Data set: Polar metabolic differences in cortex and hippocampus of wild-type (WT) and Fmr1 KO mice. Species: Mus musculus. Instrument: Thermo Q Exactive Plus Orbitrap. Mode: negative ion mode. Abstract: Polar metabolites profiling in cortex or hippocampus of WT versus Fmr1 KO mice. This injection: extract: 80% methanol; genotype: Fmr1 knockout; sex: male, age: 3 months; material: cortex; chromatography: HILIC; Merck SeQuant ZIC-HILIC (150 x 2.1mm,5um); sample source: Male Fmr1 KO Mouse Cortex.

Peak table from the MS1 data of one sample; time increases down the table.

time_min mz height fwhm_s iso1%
1.74 195.138 5.7e4 16 -
1.74 241.181 5.3e4 14 -
1.74 254.069 4.0e4 9 -
1.74 241.072 4.0e4 16 -
1.74 162.957 3.7e4 9 -
1.74 268.069 3.3e4 9 -
1.74 166.065 3.1e4 9 -
1.74 313.239 5.7e4 19 21
1.76 571.289 2.1e5 24 28
1.76 274.112 6.8e4 9 11
1.76 249.149 5.6e4 16 -
1.76 197.154 5.6e4 12 -
1.76 239.165 5.0e4 12 -
1.76 311.223 4.6e4 25 -
1.76 215.165 4.1e4 17 -
1.76 77.968 3.2e4 15 -
1.76 582.342 3.1e4 28 -
1.76 251.129 7.5e4 10 -
1.76 452.279 4.6e4 28 22
1.76 584.358 3.5e4 32 38
1.78 269.140 2.4e5 10 17
1.78 211.133 1.7e5 13 -
1.78 209.118 5.5e4 13 -
1.78 189.127 5.4e4 12 -
1.78 187.133 5.0e4 12 -
1.78 193.123 4.6e4 12 -
1.78 167.143 3.5e4 7 -
1.78 450.207 3.4e4 13 -
1.78 283.192 3.2e4 19 -
1.79 315.197 3.1e5 10 19
1.79 556.326 2.0e5 22 29
1.79 233.118 1.7e5 10 17
1.79 253.145 1.6e5 10 16
1.79 409.236 7.7e4 25 -
1.79 221.154 6.9e4 36 12
1.79 569.272 4.7e4 28 24
1.79 414.213 3.9e4 10 -
1.81 167.107 1.4e5 10 -
1.81 236.078 1.2e5 9 -
1.81 169.122 1.1e5 10 -
1.81 209.154 1.1e5 10 -
1.81 207.138 7.5e4 15 -
1.81 213.149 6.7e4 16 -
1.81 256.101 5.0e4 10 -
1.81 271.207 4.6e4 10 -
1.81 165.128 4.3e4 15 -
1.81 89.013 3.6e4 10 -
1.81 205.123 3.3e4 13 -
1.83 732.032 2.1e5 12 87
1.83 188.111 1.3e5 9 -
1.83 367.215 7.1e4 32 -
1.83 183.138 6.1e4 22 -
1.83 721.681 6.0e4 19 -
1.84 249.113 1.3e5 9 -
1.84 248.973 3.5e4 6 -
1.86 165.091 6.4e4 10 -
1.86 315.139 5.4e4 12 33
1.86 273.135 3.7e4 16 -
1.86 80.300 3.3e4 16 -
1.86 166.040 3.1e4 7 -
1.86 258.117 3.3e4 10 -
1.88 165.040 2.5e5 15 -
1.88 131.035 2.3e5 26 -
1.88 171.067 2.3e5 28 -
1.88 731.697 1.8e5 16 -
1.88 186.078 1.7e5 23 -
1.88 202.090 1.4e5 9 -
1.88 406.148 1.3e5 9 18
1.88 198.078 1.0e5 28 -
1.88 172.062 8.8e4 26 -
1.88 108.055 7.5e4 16 -
1.88 187.062 7.2e4 12 -
1.88 225.089 6.4e4 23 -
1.88 202.073 6.0e4 9 -
1.88 165.077 5.8e4 12 -
1.88 313.123 5.7e4 12 17
1.88 133.059 5.6e4 23 -
1.88 108.038 5.4e4 7 -
1.88 212.094 5.4e4 28 -
1.88 216.089 5.2e4 13 -
1.88 191.107 5.2e4 13 -
1.88 161.082 5.1e4 19 -
1.88 184.062 5.1e4 10 -
1.88 149.009 4.9e4 12 -
1.88 164.046 4.7e4 9 -
1.88 152.046 4.6e4 7 -
1.88 135.055 4.6e4 13 -
1.88 161.046 4.6e4 12 -
1.88 119.024 4.5e4 12 -
1.88 156.056 4.2e4 12 -
1.88 191.093 4.0e4 10 -
1.88 166.061 3.5e4 9 -
1.88 139.050 3.4e4 9 -
1.88 329.233 3.4e4 16 -
1.88 164.082 3.4e4 10 -
1.88 80.263 3.3e4 12 -
1.88 181.123 3.1e4 10 -
1.89 221.082 3.3e4 8 -
1.91 201.113 2.2e5 9 -
1.91 225.124 2.0e5 7 14
1.91 177.077 8.5e4 23 -
1.91 185.117 8.4e4 22 -
1.91 155.107 8.3e4 17 -
1.91 153.091 8.1e4 20 -
1.91 173.046 6.5e4 26 -
1.91 223.134 5.4e4 17 -
1.91 133.040 4.7e4 19 -
1.91 119.060 4.6e4 26 -
1.91 203.093 4.5e4 10 -
1.91 201.077 4.4e4 10 -
1.91 181.134 3.9e4 6 -
1.91 257.139 3.8e4 19 -
1.91 214.073 3.4e4 6 -
1.91 110.024 3.3e4 7 -
1.91 440.212 7.2e4 10 29
1.93 141.091 1.2e5 12 -
1.93 258.081 9.2e4 8 -
1.93 127.112 7.1e4 9 -
1.93 194.905 5.1e4 15 -
1.93 513.156 4.4e4 17 50
1.93 113.060 3.8e4 19 -
1.93 728.012 3.7e4 22 -
1.93 217.108 3.4e4 7 -
1.93 790.541 3.1e4 6 -
1.93 301.158 2.0e5 10 21
1.93 288.091 1.2e5 7 -
1.93 260.096 5.6e4 9 -
1.93 343.132 3.3e4 7 -
1.95 125.096 9.7e4 12 -
1.95 199.006 5.0e4 7 -
1.95 190.073 4.8e4 26 -
1.95 198.954 3.6e4 16 -
1.95 151.075 3.5e4 6 -
1.98 138.066 8.5e4 25 -
1.98 512.655 8.0e4 16 -
1.98 125.035 6.9e4 13 -
1.98 134.071 6.5e4 23 -
1.98 727.510 5.7e4 9 -
1.98 281.140 5.6e4 13 -
1.98 177.091 5.4e4 12 -
1.98 200.094 4.7e4 15 -
1.98 283.155 4.7e4 22 -
1.98 137.060 4.3e4 60 -
1.98 123.901 4.2e4 20 -
1.98 298.669 3.2e4 10 -
1.98 303.138 9.1e4 7 -
1.98 333.008 4.8e4 10 -
2.00 369.228 3.0e5 13 23
2.00 221.118 3.9e4 16 -
2.00 197.118 3.4e4 12 -
2.00 225.007 3.3e4 6 -
2.01 334.133 6.7e4 7 -
2.01 254.698 6.0e4 6 -
2.01 524.244 5.3e4 9 31
2.01 635.290 5.1e4 6 89
2.01 321.095 4.6e4 6 -
2.03 171.102 2.7e5 16 -
2.03 145.086 2.1e5 6 -
2.03 631.797 1.9e5 3 110
2.03 717.021 1.7e5 6 -
2.03 713.681 1.6e5 6 104
2.03 833.389 1.5e5 4 110
2.03 228.160 1.1e5 4 -
2.03 127.075 9.3e4 7 -
2.03 632.550 8.6e4 5 -
2.03 173.117 7.6e4 23 -
2.03 159.102 7.4e4 12 -
2.03 225.149 6.7e4 7 -
2.03 635.543 6.6e4 5 40
2.03 530.280 6.4e4 6 -
2.03 183.102 5.6e4 19 -
2.03 169.086 5.6e4 22 -
2.03 276.091 5.5e4 6 -
2.03 167.071 4.3e4 6 -
2.03 274.076 3.5e4 9 -
2.03 215.128 3.5e4 10 -
2.03 667.275 3.4e4 12 -
2.03 392.184 3.1e4 4 -
2.03 699.006 2.8e5 3 101
2.03 632.048 2.6e5 3 -
2.03 290.088 2.3e5 4 13
2.03 581.184 1.6e5 6 28
2.03 329.118 7.7e4 4 -
2.03 687.061 7.1e4 5 73
2.03 385.224 7.1e4 6 -
2.03 241.108 6.9e4 6 -
2.03 431.229 6.8e4 6 -
2.03 358.199 6.8e4 4 -
2.03 301.121 6.5e4 7 -
2.03 227.129 6.5e4 17 -
2.03 601.325 5.1e4 7 -
2.03 623.195 4.8e4 6 -
2.03 608.034 4.7e4 3 -
2.03 607.783 4.6e4 3 77
2.03 245.139 4.2e4 6 -
2.03 531.010 4.0e4 4 -
2.03 297.135 3.9e4 8 -
2.03 436.173 3.4e4 6 -
2.03 652.256 3.3e4 9 51
2.03 390.171 3.3e4 6 -
2.03 695.317 3.2e4 3 -
2.03 301.166 3.2e4 7 -
2.05 165.055 3.2e5 6 -
2.05 202.108 2.6e5 6 -
2.05 622.047 2.3e5 4 -
2.05 206.082 2.0e5 6 -
2.05 188.038 1.9e5 7 -
2.05 232.065 1.8e5 6 11
2.05 603.532 1.8e5 4 -
2.05 829.063 1.7e5 4 -
2.05 549.447 1.6e5 3 -
2.05 806.720 1.5e5 4 -
2.05 603.281 1.5e5 4 -
2.05 549.648 1.4e5 4 -
2.05 614.034 1.4e5 4 -
2.05 549.849 1.2e5 3 -
2.05 613.783 1.1e5 3 -
2.05 687.312 1.1e5 3 -
2.05 815.395 1.0e5 4 -
2.05 149.060 9.1e4 12 -
2.05 465.286 8.1e4 6 35
2.05 558.050 8.0e4 3 -
2.05 152.534 7.6e4 6 -
2.05 78.958 7.3e4 44 -
2.05 381.124 6.7e4 6 -
2.05 830.397 6.5e4 4 -
2.05 316.167 6.3e4 6 -
2.05 175.097 6.2e4 6 -
2.05 330.150 6.2e4 4 -
2.05 225.113 5.8e4 10 -
2.05 125.060 5.7e4 7 -
2.05 299.150 5.3e4 5 -
2.05 229.156 5.3e4 6 -
2.05 239.147 5.2e4 4 -
2.05 243.124 5.1e4 9 -
2.05 199.097 5.1e4 20 -
2.05 309.102 5.1e4 5 -
2.05 315.182 5.0e4 4 -
2.05 189.113 5.0e4 6 -
2.05 271.192 4.8e4 4 -
2.05 169.122 4.5e4 7 -
2.05 541.045 4.5e4 4 -
2.05 273.128 4.3e4 3 -
2.05 698.066 4.2e4 3 -
2.05 243.135 4.1e4 4 -
2.05 159.084 4.0e4 10 -
2.05 213.113 4.0e4 6 -
2.05 177.033 3.8e4 7 -
2.05 697.815 3.8e4 5 -
2.05 328.123 3.7e4 12 -
2.05 607.534 3.4e4 3 -
2.05 437.291 3.4e4 6 -
2.05 241.144 3.2e4 23 -
2.05 215.093 3.2e4 15 -
2.05 271.076 3.1e4 4 -
2.05 502.223 3.1e4 6 -
2.06 460.177 3.3e5 6 20
2.06 236.093 2.7e5 4 11
2.06 273.092 2.3e5 4 18
2.06 479.302 2.1e5 6 32
2.06 306.077 1.1e5 29 13
2.06 516.202 8.6e4 4 -
2.06 498.192 8.2e4 6 -
2.06 239.104 8.0e4 6 -
2.06 500.208 7.0e4 6 -
2.06 432.181 6.9e4 6 -
2.06 557.849 6.0e4 4 -
2.06 456.182 5.6e4 6 -
2.06 261.134 5.5e4 6 -
2.06 342.167 5.5e4 4 -
2.06 451.307 5.4e4 6 28
2.06 344.183 5.0e4 4 -
2.06 391.199 5.0e4 6 -
2.06 512.208 4.6e4 4 -
2.06 243.160 4.3e4 6 -
2.06 530.218 4.2e4 6 -
2.06 474.229 4.2e4 4 -
2.06 532.234 4.1e4 4 -
2.06 520.278 4.1e4 4 -
2.06 472.212 4.0e4 4 -
2.06 409.111 3.5e4 4 -
2.06 257.176 3.4e4 7 -
2.07 187.062 8.0e4 12 -
2.07 476.208 7.8e4 7 -
2.07 116.024 7.7e4 23 -
2.07 184.062 5.9e4 12 -
2.07 156.056 5.5e4 9 -
2.07 277.123 4.1e4 20 -
2.07 164.082 3.8e4 17 -
2.10 172.097 7.0e4 23 -
2.10 728.154 6.8e4 9 -
2.10 183.077 5.1e4 17 -
2.10 96.968 3.3e4 35 -
2.10 184.097 3.3e4 29 -
2.10 458.161 4.3e4 8 -
2.12 434.197 4.7e4 12 25
2.15 88.039 2.0e5 68 -
2.15 217.065 1.1e5 25 24
2.15 202.073 6.6e4 10 -
2.15 133.040 6.2e4 12 -
2.15 174.066 5.4e4 10 -
2.15 237.089 5.0e4 14 -
2.15 228.089 4.6e4 9 -
2.15 243.100 3.7e4 9 -
2.15 727.510 3.6e4 12 -
2.15 255.100 3.1e4 15 -
2.15 409.155 7.0e4 15 25
2.17 229.029 1.3e5 22 -
2.17 135.067 3.2e4 7 -
2.17 170.081 3.1e4 13 -
2.20 738.503 4.0e4 19 -
2.24 88.039 2.2e5 31 -
2.29 220.065 6.8e4 20 -
2.29 94.992 3.9e4 31 -
2.29 139.050 3.1e4 10 -
2.32 120.056 2.9e5 9 -
2.32 91.029 2.9e5 6 -
2.32 131.035 2.7e5 6 -
2.32 136.051 1.9e5 6 -
2.32 175.062 1.0e5 9 -
2.32 177.077 8.3e4 9 -
2.32 146.035 7.8e4 4 -
2.32 183.067 7.3e4 6 -
2.32 210.078 7.3e4 6 -
2.32 213.089 7.2e4 9 -
2.32 216.089 7.0e4 4 -
2.32 160.051 7.0e4 7 -
2.32 202.073 5.9e4 7 -
2.32 161.082 5.8e4 4 -
2.32 165.077 5.3e4 6 -
2.32 158.046 5.2e4 4 -
2.32 174.022 5.0e4 23 -
2.32 135.067 4.6e4 7 -
2.32 135.030 4.4e4 4 -
2.32 135.055 4.4e4 22 -
2.32 142.040 4.2e4 4 -
2.32 162.078 3.8e4 7 -
2.32 224.094 3.2e4 3 -
2.32 176.082 3.1e4 17 -
2.37 134.006 2.8e5 20 8
2.39 196.010 1.3e5 19 -
2.39 131.070 7.0e4 41 -
2.39 180.033 4.9e4 16 -
2.39 102.000 3.5e4 10 -
2.41 138.019 6.7e4 20 -
2.41 135.044 4.5e4 45 -
2.46 190.054 3.0e5 56 -
2.46 151.039 3.4e4 68 -
2.49 91.029 2.6e5 9 -
2.49 146.035 6.7e4 13 -
2.49 214.072 4.4e4 7 -
2.49 74.989 4.0e4 67 -
2.49 191.093 3.7e4 13 -
2.49 174.066 3.6e4 13 -
2.49 162.078 3.5e4 12 -
2.49 176.082 3.3e4 12 -
2.51 121.028 2.6e5 84 -
2.51 189.131 4.6e4 145 -
2.56 91.029 3.0e5 9 -
2.56 125.034 1.6e5 7 -
2.56 150.066 1.5e5 4 -
2.56 225.089 5.9e4 3 -
2.56 196.062 5.1e4 12 -
2.56 164.046 4.5e4 15 -
2.56 135.067 4.1e4 10 -
2.56 135.030 3.7e4 7 -
2.56 150.030 3.6e4 19 -
2.56 139.050 3.6e4 7 -
2.56 146.054 3.4e4 6 -
2.56 94.003 3.1e4 10 -
2.59 191.057 5.4e4 61 -
2.61 194.905 1.2e5 99 -
2.61 146.081 3.3e4 12 -
2.61 722.353 3.2e4 6 -
2.63 255.228 4.7e4 9 -
2.63 102.000 3.3e4 6 -
2.66 135.944 5.8e4 61 -
2.66 122.966 4.1e4 49 -
2.71 121.040 2.7e5 60 -
2.73 120.056 3.2e5 6 -
2.73 157.051 2.9e5 6 -
2.73 130.040 2.7e5 6 -
2.73 118.040 2.7e5 6 -
2.73 105.045 2.6e5 6 -
2.73 121.051 2.5e5 9 -
2.73 92.024 2.3e5 6 -
2.73 163.062 2.1e5 6 -
2.73 150.066 2.1e5 9 -
2.73 136.051 1.9e5 6 -
2.73 147.067 1.9e5 6 -
2.73 172.062 1.2e5 6 -
2.73 198.078 1.2e5 6 -
2.73 177.077 1.1e5 6 -
2.73 213.089 1.1e5 6 -
2.73 210.078 9.1e4 6 -
2.73 184.062 8.5e4 6 -
2.73 96.055 8.1e4 10 -
2.73 93.008 7.9e4 68 -
2.73 161.046 7.3e4 6 -
2.73 116.024 6.8e4 6 -
